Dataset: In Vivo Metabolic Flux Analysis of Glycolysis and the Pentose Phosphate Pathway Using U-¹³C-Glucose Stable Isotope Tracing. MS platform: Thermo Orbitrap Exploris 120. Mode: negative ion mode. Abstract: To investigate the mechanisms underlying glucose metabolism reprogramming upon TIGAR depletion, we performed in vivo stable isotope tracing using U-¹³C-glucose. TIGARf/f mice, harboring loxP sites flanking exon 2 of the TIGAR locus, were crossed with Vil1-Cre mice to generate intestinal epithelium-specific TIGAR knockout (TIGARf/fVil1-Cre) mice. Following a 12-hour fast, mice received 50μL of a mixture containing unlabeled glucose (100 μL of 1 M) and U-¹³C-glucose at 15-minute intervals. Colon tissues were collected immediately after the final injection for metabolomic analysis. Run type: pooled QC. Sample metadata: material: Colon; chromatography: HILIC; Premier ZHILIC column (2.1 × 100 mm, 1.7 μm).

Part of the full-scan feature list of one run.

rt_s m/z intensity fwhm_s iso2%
22 868.6060 1.6e6 7 -
22 335.2956 1.5e6 2 -
22 796.5216 1.4e6 2 -
22 702.4850 1.4e6 2 -
22 239.0597 1.3e6 4 -
22 866.5909 1.2e6 8 -
22 870.5368 7.8e5 2 -
22 479.3740 6.0e5 2 -
22 361.3111 1.6e6 2 -
22 405.1738 1.3e6 4 -
22 211.1339 6.1e5 2 -
23 293.1795 2.1e6 3 -
23 678.4849 1.5e6 2 -
23 431.1896 1.3e6 2 -
23 379.2256 7.6e5 2 -
23 745.5021 1.5e6 2 -
23 843.5944 1.2e6 7 -
23 821.5324 9.3e5 3 -
23 229.1962 2.0e6 3 -
23 70.3125 1.3e6 3 -
23 381.3374 1.1e6 2 -
23 389.2562 8.5e5 4 -
23 191.1805 2.0e6 3 -
23 325.2172 1.9e6 2 -
23 293.2485 1.5e6 3 -
23 205.1961 1.4e6 4 -
23 70.3120 1.0e6 4 -
24 434.2370 2.1e6 3 -
24 606.8206 1.6e6 3 -
24 814.5601 1.5e6 6 -
24 361.2362 1.3e6 4 -
24 75.8086 1.2e6 2 -
24 429.1737 8.0e5 3 -
24 81.8086 7.9e5 2 -
24 977.9151 7.9e5 2 -
24 842.5909 2.5e6 7 -
24 817.5793 2.1e6 6 -
24 249.1496 1.7e6 2 -
24 280.2313 1.3e6 4 -
24 723.5161 9.7e5 3 -
24 260.2465 9.2e5 4 -
24 403.1581 2.0e6 3 -
24 746.5116 1.5e6 4 -
24 381.1738 1.5e6 4 -
24 347.2591 1.4e6 3 -
24 323.2591 1.0e6 2 -
24 762.5076 9.5e5 3 -
24 325.2746 9.1e5 2 -
24 410.2370 2.5e6 4 -
24 242.2207 2.2e6 3 -
24 864.5757 1.4e6 7 -
24 379.1581 1.2e6 3 -
25 451.2829 2.1e6 2 -
25 818.5899 1.4e6 8 -
25 722.5127 1.3e6 4 -
25 299.2016 1.2e6 2 -
25 342.2469 8.7e5 3 -
25 386.2371 2.4e6 3 -
25 249.1860 2.0e6 2 -
25 345.2436 1.0e6 3 -
25 317.2122 1.0e6 2 -
25 447.2518 1.0e6 3 -
25 867.5947 9.3e5 3 -
25 764.5229 7.8e5 2 -
26 144.0455 2.1e6 1 -
26 343.2278 1.6e6 3 -
26 239.2017 9.1e5 3 -
26 168.9894 2.3e6 6 -
26 790.5602 1.2e6 6 -
26 559.4725 6.8e5 2 -
26 377.2101 5.1e5 1 -
26 423.2517 2.5e6 4 -
26 195.1390 1.1e6 1 -
26 337.2367 7.4e5 5 -
26 438.3071 6.2e5 2 -
26 869.6095 4.3e5 4 -
26 377.0699 2.3e6 2 -
26 158.9391 1.9e6 2 -
26 213.1860 1.5e6 2 -
26 838.5596 7.9e5 5 -
26 385.2361 5.4e5 3 -
26 396.2176 4.6e5 2 -
26 114.9341 3.9e5 5 -
27 293.2122 2.3e6 4 -
27 121.0295 1.9e6 1 -
27 117.9287 7.4e5 7 -
27 379.2254 6.8e5 2 -
27 216.8538 4.9e5 6 -
27 772.5277 3.6e5 2 -
27 138.0197 1.2e6 1 -
27 269.1312 1.6e6 2 -
27 279.2250 1.0e6 2 -
27 334.2834 3.4e5 2 -
27 249.1530 1.5e6 2 -
27 85.0043 5.0e5 1 -
27 84.9906 2.6e5 2 -
28 185.1547 1.4e6 2 -
28 281.2371 4.5e5 2 -
28 334.2058 2.9e5 2 -
28 406.2633 2.9e5 2 -
28 197.1547 1.2e6 2 -
28 761.5813 1.1e6 4 -
28 281.2124 8.6e5 3 -
28 214.0986 7.8e5 1 -
28 275.1437 6.0e5 2 -
28 335.2226 5.2e5 6 -
28 556.3046 4.7e5 5 -
28 508.3046 4.6e5 7 -
28 277.1445 4.3e5 3 -
28 261.1860 3.8e5 2 -
28 867.5138 2.7e5 2 -
28 353.2098 2.7e5 2 -
28 248.1326 1.5e6 2 -
28 311.2228 9.3e5 4 -
28 630.3411 9.0e5 4 -
28 267.1966 8.2e5 4 -
28 249.1496 6.6e5 1 -
28 187.0877 6.2e5 1 -
28 183.0047 3.2e5 2 -
28 802.5603 2.7e5 3 -
28 606.3414 2.6e5 3 -
29 243.1966 9.0e5 5 -
29 93.0094 4.3e5 1 -
29 235.1373 3.7e5 2 -
29 554.2898 3.6e5 6 -
29 246.1170 3.0e5 2 -
29 379.2489 2.8e5 5 -
29 199.0070 1.3e6 1 -
29 321.0438 4.8e5 2 -
29 230.9969 2.6e5 1 -
30 70.0298 1.3e6 1 -
30 135.0452 7.0e5 2 -
30 201.0227 5.1e5 2 -
30 433.3322 4.8e5 4 -
30 610.4093 4.7e5 6 -
30 328.2130 4.1e5 3 -
30 183.1391 3.9e5 2 -
30 530.2894 3.5e5 4 -
30 214.1449 3.3e5 3 -
30 558.3333 3.1e5 4 -
30 220.1468 2.9e5 2 -
30 582.3450 2.6e5 1 -
30 236.1054 2.5e6 2 -
30 552.2733 2.0e6 6 -
30 529.2765 1.5e6 6 -
30 221.1547 1.4e6 2 -
30 506.2888 1.3e6 6 -
30 313.2386 1.0e6 5 -
30 225.0076 1.0e6 2 -
30 834.5279 7.2e5 6 -
30 640.2923 4.2e5 4 -
30 584.3577 4.1e5 5 -
30 485.3272 3.6e5 5 -
30 260.1438 3.5e5 2 -
30 319.1334 3.1e5 1 -
30 804.6121 3.1e5 2 -
30 316.2574 2.8e5 2 -
30 469.2959 7.8e5 5 -
30 315.2541 7.4e5 5 -
30 609.3967 6.7e5 5 -
30 636.4247 6.2e5 5 -
30 309.1706 5.9e5 3 -
30 596.3934 4.8e5 5 -
30 480.2734 4.8e5 6 -
30 277.1227 4.2e5 2 -
30 265.1809 4.0e5 3 -
30 638.4403 3.6e5 5 -
30 234.1169 3.5e5 2 -
30 193.1234 2.7e5 2 -
30 165.9791 1.1e6 1 -
30 883.5341 1.1e6 5 -
30 630.3776 3.9e5 6 -
30 227.1652 3.3e5 4 -
30 585.3517 2.9e5 4 -
31 886.5533 1.3e6 5 -
31 414.2133 7.4e5 4 -
31 368.1052 5.7e5 1 -
31 582.3451 4.2e5 1 -
31 395.1241 3.7e5 2 -
31 255.0524 2.8e5 2 -
31 606.3778 1.3e6 5 -
31 300.1024 1.1e6 2 -
31 153.0194 5.5e5 1 -
31 169.1234 4.6e5 2 -
31 501.3002 3.5e5 4 -
31 274.1119 2.6e5 1 -
31 291.1384 6.5e5 2 -
31 269.1395 6.4e5 3 -
31 810.5290 5.1e5 5 -
31 882.5233 3.1e5 3 -
31 167.0201 2.7e5 1 -
31 776.5811 2.7e5 4 -
31 608.3935 1.8e6 5 -
31 107.0502 1.1e6 1 -
31 538.3514 1.0e6 5 -
31 605.3655 4.0e5 4 -
31 237.1496 3.8e5 4 -
31 682.3398 3.4e5 1 -
31 628.1984 3.4e5 5 -
31 188.0064 3.3e5 1 -
